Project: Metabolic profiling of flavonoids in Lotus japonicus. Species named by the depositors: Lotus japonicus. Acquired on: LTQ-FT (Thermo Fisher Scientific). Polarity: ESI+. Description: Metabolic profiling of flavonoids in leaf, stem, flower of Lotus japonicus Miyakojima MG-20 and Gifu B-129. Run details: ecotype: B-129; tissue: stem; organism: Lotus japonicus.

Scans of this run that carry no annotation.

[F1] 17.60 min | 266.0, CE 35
x <- c(249.0)
RelativeIntensity <- c(1000)

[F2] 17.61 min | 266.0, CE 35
x <- c(249.1)
RelativeIntensity <- c(1000)

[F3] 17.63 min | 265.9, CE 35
x <- c(249.1)
RelativeIntensity <- c(1000)

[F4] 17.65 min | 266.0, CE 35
x <- c(248.6, 249.2)
RelativeIntensity <- c(110, 1000)

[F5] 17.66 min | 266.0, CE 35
x <- c(249.2)
RelativeIntensity <- c(1000)

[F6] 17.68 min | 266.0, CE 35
x <- c(249.0)
RelativeIntensity <- c(1000)

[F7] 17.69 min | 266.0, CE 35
x <- c(249.1)
RelativeIntensity <- c(1000)

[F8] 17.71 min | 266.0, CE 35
x <- c(249.0)
RelativeIntensity <- c(1000)

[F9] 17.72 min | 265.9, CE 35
x <- c(249.0)
RelativeIntensity <- c(1000)

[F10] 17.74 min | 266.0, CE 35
x <- c(249.0)
RelativeIntensity <- c(1000)

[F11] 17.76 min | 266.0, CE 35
x <- c(249.1)
RelativeIntensity <- c(1000)

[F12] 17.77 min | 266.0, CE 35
x <- c(249.0)
RelativeIntensity <- c(1000)

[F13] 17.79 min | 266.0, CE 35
x <- c(249.0)
RelativeIntensity <- c(1000)

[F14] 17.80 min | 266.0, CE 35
x <- c(249.0)
RelativeIntensity <- c(1000)

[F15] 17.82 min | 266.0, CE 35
x <- c(249.0)
RelativeIntensity <- c(1000)

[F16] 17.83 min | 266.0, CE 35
x <- c(249.1)
RelativeIntensity <- c(1000)

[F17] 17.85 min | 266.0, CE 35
x <- c(249.0)
RelativeIntensity <- c(1000)

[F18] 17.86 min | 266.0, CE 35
x <- c(249.0)
RelativeIntensity <- c(1000)

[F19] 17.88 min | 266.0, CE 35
x <- c(249.1)
RelativeIntensity <- c(1000)

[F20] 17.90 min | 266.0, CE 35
x <- c(249.1)
RelativeIntensity <- c(1000)

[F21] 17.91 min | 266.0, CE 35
x <- c(249.1)
RelativeIntensity <- c(1000)

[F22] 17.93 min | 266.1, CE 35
x <- c(249.0)
RelativeIntensity <- c(1000)

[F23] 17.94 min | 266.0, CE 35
x <- c(249.0)
RelativeIntensity <- c(1000)

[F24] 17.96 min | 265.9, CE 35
x <- c(249.0)
RelativeIntensity <- c(1000)

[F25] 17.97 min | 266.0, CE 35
x <- c(249.1)
RelativeIntensity <- c(1000)

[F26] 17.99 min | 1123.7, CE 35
x <- c(994.6, 995.6, 1037.6, 1038.7, 1065.7, 1066.7, 1067.7, 1095.7, 1105.6, 1106.7, 1107.8)
RelativeIntensity <- c(71, 38, 32, 46, 1000, 562, 204, 44, 233, 143, 58)

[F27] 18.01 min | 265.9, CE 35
x <- c(249.1)
RelativeIntensity <- c(1000)

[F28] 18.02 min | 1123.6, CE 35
x <- c(994.6, 995.6, 1037.8, 1065.6, 1066.6, 1067.6, 1095.7, 1105.6, 1106.6, 1107.7)
RelativeIntensity <- c(76, 45, 31, 1000, 530, 186, 35, 232, 144, 55)

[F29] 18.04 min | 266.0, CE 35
x <- c(249.0)
RelativeIntensity <- c(1000)

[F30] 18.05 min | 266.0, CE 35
x <- c(249.0)
RelativeIntensity <- c(1000)

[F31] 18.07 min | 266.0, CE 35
x <- c(249.1)
RelativeIntensity <- c(1000)

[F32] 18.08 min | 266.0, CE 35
x <- c(249.1)
RelativeIntensity <- c(1000)

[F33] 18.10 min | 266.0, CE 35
x <- c(248.5, 249.1)
RelativeIntensity <- c(71, 1000)

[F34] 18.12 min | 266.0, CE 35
x <- c(249.1)
RelativeIntensity <- c(1000)

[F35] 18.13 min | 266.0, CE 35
x <- c(249.2)
RelativeIntensity <- c(1000)

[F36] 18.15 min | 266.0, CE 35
x <- c(249.0)
RelativeIntensity <- c(1000)

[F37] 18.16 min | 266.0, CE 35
x <- c(249.1)
RelativeIntensity <- c(1000)

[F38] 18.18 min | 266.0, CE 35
x <- c(249.1)
RelativeIntensity <- c(1000)

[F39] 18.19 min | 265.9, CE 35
x <- c(249.0)
RelativeIntensity <- c(1000)

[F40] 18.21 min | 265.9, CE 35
x <- c(249.0)
RelativeIntensity <- c(1000)
